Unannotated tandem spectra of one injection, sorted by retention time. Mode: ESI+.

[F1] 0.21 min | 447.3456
high (30-100%): m/z 141.032,288.952,307.155,431.120
mid (10-30%): m/z 99.107,429.134
low (0-10%): m/z 140.022,148.920,401.887

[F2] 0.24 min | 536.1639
high (30-100%): m/z 149.045,281.051,299.061,415.036
mid (10-30%): m/z 167.055,221.084,344.976,359.028
low (0-10%): m/z 223.063,225.042,239.094,341.016

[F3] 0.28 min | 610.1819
high (30-100%): m/z 285.009,355.069
mid (10-30%): m/z 149.044,221.084,239.094,281.051,299.062,400.984,415.034
low (0-10%): m/z 167.056,344.974,418.992

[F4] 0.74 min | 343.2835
high (30-100%): m/z 231.094,240.213,243.039,324.921,326.016
mid (10-30%): m/z 119.012,284.032,284.966,297.335,298.273,306.970
low (0-10%): m/z 101.086,113.119,171.094,254.091,266.799,269.132,271.033,294.994,300.031,312.966,329.060

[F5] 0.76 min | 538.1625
high (30-100%): m/z 505.168,521.103
mid (10-30%): m/z 283.023
low (0-10%): m/z 281.030,281.979,519.948

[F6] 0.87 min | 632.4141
high (30-100%): m/z 207.095,263.085,475.340,569.486
mid (10-30%): m/z 447.281,531.179,548.084,575.047,581.408,587.320,588.843,614.325,615.008
low (0-10%): m/z 177.012,276.985,474.686,495.801,533.241,548.941,551.474,594.677,596.548

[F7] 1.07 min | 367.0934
high (30-100%): m/z 308.933,340.015,349.037
mid (10-30%): m/z 175.114,233.146,266.869,293.321,294.091,321.692,325.096,350.151
low (0-10%): m/z 117.152,173.221,243.107,251.195,255.197,282.894,302.884,306.821,310.009,331.290,357.687

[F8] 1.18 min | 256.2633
high (30-100%): m/z 238.185,239.188,256.266
mid (10-30%): m/z 193.155,220.143
low (0-10%): m/z 122.151,128.079,135.083,137.067,144.032,147.183,158.035,178.132,183.998,196.998,198.165,203.217,210.101,211.077,213.942,228.002

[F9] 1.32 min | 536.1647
high (30-100%): m/z 149.045,281.050,299.061,415.035
mid (10-30%): m/z 167.055,221.083,223.064,344.975,359.028
low (0-10%): m/z 225.042,239.095,341.017

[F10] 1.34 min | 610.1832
high (30-100%): m/z 149.045,221.084,285.009,299.061,355.069
mid (10-30%): m/z 239.095,281.050,344.976,400.984,418.996
low (0-10%): m/z 225.042,415.035

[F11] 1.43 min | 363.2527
high (30-100%): m/z 99.060,247.039,344.881
mid (10-30%): m/z 148.962,265.079
low (0-10%): m/z 317.803

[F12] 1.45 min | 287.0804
high (30-100%): m/z 177.062
mid (10-30%): m/z 269.200
low (0-10%): m/z 241.988,270.280

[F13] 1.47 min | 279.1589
high (30-100%): m/z 205.025
mid (10-30%): m/z 148.969,261.108
low (0-10%): m/z 166.946,199.097,223.104,233.222,262.035

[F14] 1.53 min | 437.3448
high (30-100%): m/z 322.897,324.834,392.283
mid (10-30%): m/z 326.870,418.843
low (0-10%): m/z 339.057,407.310,419.838

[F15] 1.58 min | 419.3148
high (30-100%): m/z 127.050,275.098
mid (10-30%): m/z 149.052,293.130,401.017
low (0-10%): m/z 265.243,374.747,383.206,401.986

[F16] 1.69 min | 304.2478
high (30-100%): m/z 287.057
mid (10-30%): m/z 113.129,246.837,258.127,260.753,262.836
low (0-10%): m/z 199.011,204.254,236.139,267.840,285.772

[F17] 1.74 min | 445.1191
high (30-100%): m/z 429.113
mid (10-30%): m/z 399.955,426.837
low (0-10%): m/z 400.844,427.774

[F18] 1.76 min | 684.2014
high (30-100%): m/z 225.043,341.017,355.070,359.028,429.088
mid (10-30%): m/z 149.045,221.084,239.096,281.051,285.008,299.062
low (0-10%): m/z 151.826,339.356,390.728,418.995

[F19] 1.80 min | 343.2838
high (30-100%): m/z 118.980,231.112,240.253,243.101,280.310,325.039
mid (10-30%): m/z 71.106,269.182,270.217,273.054,287.170,299.256,301.838,316.117,326.079
low (0-10%): m/z 101.131,104.992,199.049,244.934,246.834,307.019,312.872

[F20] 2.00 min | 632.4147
high (30-100%): m/z 207.081,263.041,475.360,551.281,569.268,614.708
mid (10-30%): m/z 313.177,415.333,447.363,471.552,514.781,531.260,534.678,543.758,544.828,546.397,587.434,597.192,615.583,623.884
low (0-10%): m/z 385.374,486.970

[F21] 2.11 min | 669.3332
high (30-100%): m/z 642.480,652.103
mid (10-30%): m/z 295.324,339.975,586.918,589.884,606.550,609.535,625.262,626.037,650.823
low (0-10%): m/z 222.186,465.234,484.323,566.897,584.220,624.209

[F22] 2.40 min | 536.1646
high (30-100%): m/z 149.045,281.050,299.061,415.035
mid (10-30%): m/z 167.055,223.063,344.975,359.027
low (0-10%): m/z 221.084,239.095,326.964,341.016

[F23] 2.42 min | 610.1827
high (30-100%): m/z 149.045,221.084,285.009,299.061,355.069
mid (10-30%): m/z 167.055,239.095,281.051,344.974,400.984,415.035,418.993
low (0-10%): m/z 225.042,266.997,268.976

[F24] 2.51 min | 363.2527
high (30-100%): m/z 247.014,265.006,344.896
mid (10-30%): m/z 99.049,148.996
low (0-10%): m/z 318.808,345.995

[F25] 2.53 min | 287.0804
high (30-100%): m/z 177.017
low (0-10%): m/z 225.038,269.179

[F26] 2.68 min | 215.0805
high (30-100%): m/z 59.064,117.001
mid (10-30%): m/z 127.119,197.092
low (0-10%): m/z 141.114,158.929,170.175,172.064

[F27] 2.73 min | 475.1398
high (30-100%): m/z 260.131,332.149,377.023,412.261,429.415,430.303,456.945,457.986
mid (10-30%): m/z 216.113,217.231,331.362,387.291,416.359,439.127,443.365,466.422
low (0-10%): m/z 191.116,219.994,262.153,313.253,355.210,401.798

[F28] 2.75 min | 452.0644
high (30-100%): m/z 395.146,396.036,407.310,434.212,435.210
mid (10-30%): m/z 136.040,309.086,371.330,388.341,389.201,406.246,408.042,415.795,433.250,443.982
low (0-10%): m/z 131.033,169.072,331.998,348.042,353.185,354.189,420.237

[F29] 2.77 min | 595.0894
high (30-100%): m/z 451.955,521.399,522.396,532.354,550.194,577.337,578.250
mid (10-30%): m/z 268.062,328.286,337.144,464.260,465.069,495.358,496.857,504.465,513.269,531.539,536.789,560.258,576.238,583.492,585.948

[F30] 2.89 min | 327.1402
high (30-100%): m/z 250.993,309.142
mid (10-30%): m/z 89.060,133.108,269.152
low (0-10%): m/z 175.212,177.105,221.180,239.118,253.204,265.205,267.289,271.107,282.076,283.202,295.217,310.175

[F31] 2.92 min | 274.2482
high (30-100%): m/z 139.057,142.070,184.133,196.111
mid (10-30%): m/z 103.136,137.964,188.977,219.059,236.892,265.238,265.256

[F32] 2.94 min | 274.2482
high (30-100%): m/z 201.206,256.215
mid (10-30%): m/z 198.128,228.810,257.032
low (0-10%): m/z 154.151,163.105,170.048

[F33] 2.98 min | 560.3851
high (30-100%): m/z 543.278
mid (10-30%): m/z 497.331,515.367,542.219
low (0-10%): m/z 291.014,425.141,525.268,556.379

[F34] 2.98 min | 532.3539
high (30-100%): m/z 375.171
mid (10-30%): m/z 319.109,431.234

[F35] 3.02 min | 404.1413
high (30-100%): m/z 267.956,341.205,359.261,386.332,387.213
mid (10-30%): m/z 173.978,274.170,279.038,301.034,301.911,306.163,323.151,368.207
low (0-10%): m/z 127.097,137.075,227.016,250.200,254.162,272.178,325.359,358.360,360.136

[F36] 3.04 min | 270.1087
high (30-100%): m/z 136.062,137.065,270.109
mid (10-30%): m/z 138.068

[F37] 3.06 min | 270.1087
high (30-100%): m/z 136.002,136.983,137.999
low (0-10%): m/z 252.171

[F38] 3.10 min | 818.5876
high (30-100%): m/z 633.522,683.176
mid (10-30%): m/z 682.406,774.327,800.274,801.285
low (0-10%): m/z 411.417,534.208,547.313,549.407,677.774,684.196,705.318,707.456,720.557,744.552,765.949,782.744,783.439,796.306,799.331,801.894

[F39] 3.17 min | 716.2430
high (30-100%): m/z 268.024,698.521,699.492,707.923
mid (10-30%): m/z 693.138,697.643
low (0-10%): m/z 265.311,392.246,448.358,474.327,503.349,583.931,635.346,653.540,655.357,658.236,668.452,671.294,676.985,680.664,689.431,691.957

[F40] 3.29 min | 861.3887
high (30-100%): m/z 549.333,653.465,676.739,729.211,779.212,795.333,827.576,843.340,846.779
mid (10-30%): m/z 393.212,403.336,481.502,550.538,591.346,631.219,643.744,697.221,792.788,801.091,801.761,838.655,852.441

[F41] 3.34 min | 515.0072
high (30-100%): m/z 104.992,186.995,268.998

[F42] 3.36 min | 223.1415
high (30-100%): m/z 177.066,179.221,205.071,214.087
mid (10-30%): m/z 119.856,128.969,147.019,149.184,167.041,178.116,187.167,190.958,194.028,195.167
low (0-10%): m/z 124.966,133.977

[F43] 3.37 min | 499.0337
high (30-100%): m/z 104.992,186.995,268.998
mid (10-30%): m/z 171.021,253.024

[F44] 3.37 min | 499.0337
high (30-100%): m/z 416.973
mid (10-30%): m/z 334.956,350.952,455.102
low (0-10%): m/z 268.915,432.996,439.276

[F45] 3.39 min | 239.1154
high (30-100%): m/z 133.086,239.116
mid (10-30%): m/z 177.112,208.060,221.092
low (0-10%): m/z 104.992,116.968,136.075,151.097,180.064,195.122

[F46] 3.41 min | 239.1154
high (30-100%): m/z 133.025,177.169
mid (10-30%): m/z 221.165
low (0-10%): m/z 151.096,195.050,203.205

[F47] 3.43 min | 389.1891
high (30-100%): m/z 221.102,326.090,344.932,346.002,356.975,371.045,372.241
mid (10-30%): m/z 166.990,249.980,279.161,300.000,306.679,307.976,336.225,344.179,357.978
low (0-10%): m/z 186.162,196.106,275.089,285.096,343.144,352.261

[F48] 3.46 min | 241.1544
high (30-100%): m/z 205.172,223.148
mid (10-30%): m/z 195.075,196.156
low (0-10%): m/z 97.068,139.112,170.950,181.139,209.222,211.116,224.231

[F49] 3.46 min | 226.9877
high (30-100%): m/z 95.086,97.102,100.112,109.101,110.071,113.096,121.102,127.111,137.133,138.824,156.076,191.179,197.052,209.111,209.189

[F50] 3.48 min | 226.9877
high (30-100%): m/z 209.175
mid (10-30%): m/z 169.043,191.079,210.003
low (0-10%): m/z 111.111,114.148,127.100,149.130,152.991,155.096,167.082,172.997,181.205,183.217,184.098,192.179,198.030,199.171

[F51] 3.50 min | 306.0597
high (30-100%): m/z 261.136,288.056
mid (10-30%): m/z 113.024,155.186,168.914,170.104,174.128,177.116,200.851,224.230,226.011,229.266,236.136,256.181,261.994,264.056,274.136,275.946,289.212
low (0-10%): m/z 118.128,161.987,179.072

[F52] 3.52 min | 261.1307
high (30-100%): m/z 243.164
mid (10-30%): m/z 139.025,149.121,163.038,201.059,205.148,215.151,216.960,231.026,244.195
low (0-10%): m/z 93.984,98.909,149.984,161.089,186.124,187.010,199.088,232.963,238.010

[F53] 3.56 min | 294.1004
high (30-100%): m/z 136.064
mid (10-30%): m/z 276.098,277.161
low (0-10%): m/z 249.122

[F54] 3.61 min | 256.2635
high (30-100%): m/z 220.195,238.081,239.195
mid (10-30%): m/z 126.132,128.084,137.028,159.179,171.988,185.193,196.088,208.932,215.186,226.165
low (0-10%): m/z 116.084,124.943,142.015,152.868,160.028,181.071,210.032,211.202,214.156

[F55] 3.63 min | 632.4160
high (30-100%): m/z 207.059,263.099,475.261,531.359,614.008,615.034
mid (10-30%): m/z 360.990,542.176,569.571,587.397
low (0-10%): m/z 364.412,395.085,474.071,502.179,514.928,534.915,556.624,557.817,588.337,609.773,623.260,624.021

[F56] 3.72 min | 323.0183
high (30-100%): m/z 211.017,305.208
mid (10-30%): m/z 99.077,137.045,151.166,159.185,191.231,206.131,209.019,212.974,251.085,263.273,269.208,276.239,278.160,295.275,306.134
low (0-10%): m/z 119.008,173.111,281.136,288.178,294.192

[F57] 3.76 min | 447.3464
high (30-100%): m/z 141.056,289.059,307.150,431.106
mid (10-30%): m/z 430.260,439.062
low (0-10%): m/z 167.107,312.115,403.294,429.104

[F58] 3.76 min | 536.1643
high (30-100%): m/z 149.045,281.051,299.061,415.036
mid (10-30%): m/z 167.055,221.084,344.976,359.028
low (0-10%): m/z 223.063,239.094,341.018

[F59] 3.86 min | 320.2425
high (30-100%): m/z 86.103,146.058
mid (10-30%): m/z 175.117
low (0-10%): m/z 117.026

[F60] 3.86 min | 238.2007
high (30-100%): m/z 125.015,179.062,207.057,220.088
mid (10-30%): m/z 128.107,220.132,221.165
low (0-10%): m/z 152.026,163.031,189.047,203.106,206.118,221.142

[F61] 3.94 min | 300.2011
high (30-100%): m/z 255.166,282.152,283.158
mid (10-30%): m/z 219.131,241.160
low (0-10%): m/z 139.039,165.111,168.128,171.167,185.183,192.004,202.090,210.252,227.225,228.080,236.232,237.106,238.134,242.243,248.739,254.196,263.959

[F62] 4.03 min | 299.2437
high (30-100%): m/z 215.144,239.179,281.190
mid (10-30%): m/z 169.101,171.996,187.112,191.892,199.154,215.106,253.195,255.132,263.179,271.206

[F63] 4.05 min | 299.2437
high (30-100%): m/z 241.113,281.140,282.286
mid (10-30%): m/z 264.298,267.182,271.238
low (0-10%): m/z 149.114,168.084,169.163,185.036,187.091,199.130,201.006,215.258,225.249,227.211,229.179,237.183,239.122,254.238,257.263,272.244

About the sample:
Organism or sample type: Mus musculus
Mass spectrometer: LTQ Orbitrap Velos
Study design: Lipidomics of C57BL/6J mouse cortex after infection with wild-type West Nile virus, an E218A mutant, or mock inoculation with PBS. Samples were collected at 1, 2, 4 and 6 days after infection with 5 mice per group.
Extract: MPLEx chloroform/methanol, lipid phase
Treatment: wild-type West Nile virus
Method: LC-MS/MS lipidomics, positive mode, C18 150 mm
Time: 1 days
Material: brain cortex
Strain: C57BL/6J
Dataset: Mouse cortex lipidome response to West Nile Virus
